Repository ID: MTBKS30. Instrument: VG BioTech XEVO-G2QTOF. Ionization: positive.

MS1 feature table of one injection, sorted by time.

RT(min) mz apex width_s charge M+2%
2.67 708.192 3.3e2 5 - -
2.67 747.133 2.1e2 4 - -
2.67 745.133 1.8e2 4 - -
2.67 747.182 1.5e2 4 - -
2.67 323.056 1.4e2 3 - -
2.67 735.158 1.3e2 5 - -
2.68 747.161 2.3e2 4 - -
2.72 128.947 2.8e2 4 - -
2.72 392.151 2.5e2 4 - -
2.72 143.036 1.8e2 5 - -
2.73 102.014 1.8e2 5 - -
2.73 711.221 1.9e2 3 - -
2.73 809.111 1.3e2 3 - -
2.74 308.086 1.4e2 2 - -
2.74 112.016 1.3e2 4 - -
2.74 660.164 3.7e2 2 - -
2.74 808.126 2.8e2 2 - -
2.74 171.145 1.3e2 2 - -
2.74 705.188 1.1e2 3 - -
2.75 707.200 3.9e2 1 - -
2.75 448.199 3.9e2 2 1 -
2.75 287.118 3.7e2 3 - -
2.75 402.581 2.3e2 2 - -
2.75 600.085 1.4e2 3 - -
2.75 132.043 1.3e2 6 - -
2.75 202.953 3.1e2 2 - -
2.75 518.139 2.6e2 3 - -
2.76 287.110 3.5e2 3 - -
2.76 273.059 3.1e2 2 - -
2.76 692.192 2.6e2 3 - -
2.76 289.111 1.8e2 2 - -
2.76 199.985 1.3e2 5 - -
2.76 745.147 1.2e2 3 - -
2.76 658.151 1.2e2 2 - -
2.77 692.182 3.1e2 3 - -
2.77 129.017 1.3e2 6 - -
2.77 128.948 2.4e2 3 - -
2.77 113.962 1.8e2 2 - -
2.77 386.592 1.4e2 1 - -
2.78 658.171 1.4e2 2 - -
2.78 403.082 1.2e2 5 - -
2.78 402.071 1.2e2 4 - -
2.78 705.151 1.2e2 4 - -
2.78 202.950 2.1e2 10 - -
2.79 913.281 3.0e2 3 - -
2.79 242.175 1.8e2 2 - -
2.79 181.050 1.3e2 5 - -
2.80 146.059 2.9e2 3 - -
2.80 747.139 2.8e2 4 - -
2.80 658.159 2.0e2 4 - -
2.80 913.310 1.9e2 3 - -
2.80 159.093 1.8e2 2 - -
2.80 692.212 1.1e2 3 - -
2.80 143.039 2.3e2 2 - -
2.81 169.972 2.5e2 3 - -
2.81 914.289 1.7e2 3 - -
2.81 148.060 1.5e2 11 - -
2.81 184.986 1.5e2 7 - -
2.81 193.069 1.1e2 5 - -
2.82 660.181 3.9e2 5 - -
2.82 111.984 1.5e2 4 - -
2.82 149.931 1.1e2 5 - -
2.82 190.082 2.1e2 1 - -
2.83 113.963 1.5e2 7 - -
2.86 487.117 3.7e2 7 - -
2.86 762.109 2.6e2 6 - -
2.86 171.992 2.1e2 11 - -
2.87 804.134 1.2e2 6 - -
2.88 726.216 3.4e2 7 1 -
2.88 337.095 2.8e2 4 - -
2.88 692.214 2.6e2 4 - -
2.88 130.008 1.8e2 6 - -
2.88 659.159 1.7e2 6 - -
2.88 130.048 1.3e2 10 - -
2.88 711.171 1.2e2 4 - -
2.88 112.020 1.2e2 5 - -
2.88 735.663 2.7e2 5 - -
2.88 739.172 1.9e2 3 - -
2.88 721.177 1.8e2 4 - -
2.88 531.126 1.7e2 5 - -
2.88 248.129 1.6e2 3 - -
2.88 313.073 1.3e2 7 - -
2.89 177.049 3.4e2 4 - -
2.89 723.182 2.5e2 5 - -
2.89 745.133 2.2e2 2 - -
2.89 402.573 2.2e2 5 - -
2.89 394.588 1.2e2 3 - -
2.89 724.174 1.1e2 9 - -
2.90 177.054 3.4e2 4 - -
2.90 174.091 2.6e2 7 - -
2.90 177.061 1.9e2 5 - -
2.90 242.132 1.7e2 3 - -
2.90 803.120 1.3e2 4 - -
2.90 721.155 1.3e2 3 - -
2.90 725.201 1.1e2 5 - -
2.91 130.064 2.4e2 2 - -
2.91 748.155 1.3e2 6 - -
2.91 689.163 1.3e2 2 - -
2.91 531.112 1.2e2 6 - -
2.93 130.005 2.1e2 2 - -
2.93 112.018 1.6e2 2 - -
2.93 747.178 1.4e2 4 - -
2.93 692.175 1.3e2 5 - -
2.94 308.093 1.8e2 2 - -
2.94 169.083 1.3e2 4 - -
2.95 128.949 3.6e2 2 - -
2.95 691.208 2.3e2 2 - -
2.95 349.124 2.2e2 2 - -
2.95 207.103 1.6e2 2 - -
2.95 147.930 1.2e2 4 - -
2.95 242.136 2.4e2 3 - -
2.95 515.130 2.3e2 6 - -
2.95 169.980 2.3e2 5 - -
2.95 295.067 1.3e2 4 - -
2.96 182.987 2.4e2 5 - -
2.96 369.087 1.6e2 3 - -
2.96 184.985 1.5e2 6 - -
2.97 710.208 3.8e2 4 - -
2.97 110.020 3.2e2 16 - -
2.97 407.128 2.8e2 3 - -
2.97 370.095 2.6e2 4 - -
2.97 386.203 1.7e2 2 - -
2.97 774.207 1.6e2 3 - -
2.97 692.163 1.4e2 3 - -
2.97 356.101 1.4e2 2 - -
2.97 89.507 1.4e2 5 - -
2.97 449.045 2.2e2 1 - -
2.97 141.958 2.0e2 2 - -
2.97 130.050 1.5e2 3 - -
2.97 128.950 3.4e2 5 - -
2.97 186.960 2.3e2 5 - -
2.97 614.179 1.9e2 4 - -
2.97 327.109 1.8e2 3 - -
2.97 408.007 1.3e2 1 - -
2.98 577.157 1.5e2 5 - -
3.00 595.165 3.2e2 3 - -
3.00 147.045 1.4e2 2 - -
3.00 113.961 1.3e2 3 - -
3.01 111.019 3.6e2 3 - -
3.01 186.956 3.2e2 11 - -
3.01 169.976 2.8e2 4 - -
3.01 393.060 2.0e2 1 - -
3.01 156.965 1.6e2 3 - -
3.01 179.035 1.6e2 2 - -
3.01 171.987 1.2e2 5 - -
3.01 154.990 2.4e2 3 - -
3.01 660.162 1.2e2 3 - -
3.01 112.015 1.2e2 4 - -
3.02 365.135 2.4e2 2 - -
3.02 171.994 1.8e2 3 - -
3.02 518.138 1.5e2 7 - -
3.02 130.011 2.9e2 2 - -
3.02 403.094 2.2e2 2 - -
3.03 130.158 3.6e2 5 - -
3.03 102.013 1.9e2 2 - -
3.03 153.127 2.4e2 5 - -
3.04 627.163 2.1e2 4 - -
3.04 145.063 1.5e2 4 - -
3.04 236.073 1.5e2 2 - -
3.04 521.199 1.5e2 4 - -
3.05 374.076 2.3e2 4 - -
3.05 449.041 1.3e2 9 - -
3.06 1087.241 2.9e2 3 - -
3.06 731.180 2.6e2 7 - -
3.08 1116.229 3.0e2 6 - -
3.08 728.673 2.7e2 6 - -
3.08 515.107 2.5e2 6 - -
3.08 912.707 1.9e2 4 - -
3.08 377.081 1.9e2 7 - -
3.08 748.168 1.5e2 6 - -
3.10 139.037 1.7e2 8 - -
3.10 325.088 1.6e2 7 - -
3.10 733.160 1.5e2 4 - -
3.10 129.054 1.3e2 5 - -
3.11 377.094 2.4e2 6 - -
3.11 747.144 2.2e2 7 - -
3.11 157.049 1.6e2 14 - -
3.11 371.091 1.5e2 8 - -
3.11 111.044 1.5e2 8 - -
3.15 408.009 1.8e2 7 - -
3.15 143.038 1.3e2 4 - -
3.15 365.079 1.3e2 4 - -
3.15 578.257 1.2e2 7 - -
3.16 319.109 2.7e2 3 - -
3.16 710.209 2.0e2 5 - -
3.16 397.069 1.3e2 9 - -
3.17 762.091 1.4e2 9 - -
3.18 163.059 2.1e2 4 - -
3.18 308.088 1.3e2 3 - -
3.18 319.121 2.6e2 3 - -
3.18 288.010 1.1e2 3 - -
3.19 535.136 2.5e2 3 - -
3.19 607.144 1.4e2 2 - -
3.19 134.037 1.1e2 2 - -
3.20 102.013 1.3e2 7 - -
3.20 454.007 1.2e2 4 - -
3.21 181.050 2.8e2 2 - -
3.21 474.174 2.8e2 2 1 -
3.21 148.060 1.2e2 2 - -
3.21 186.953 1.9e2 4 - -
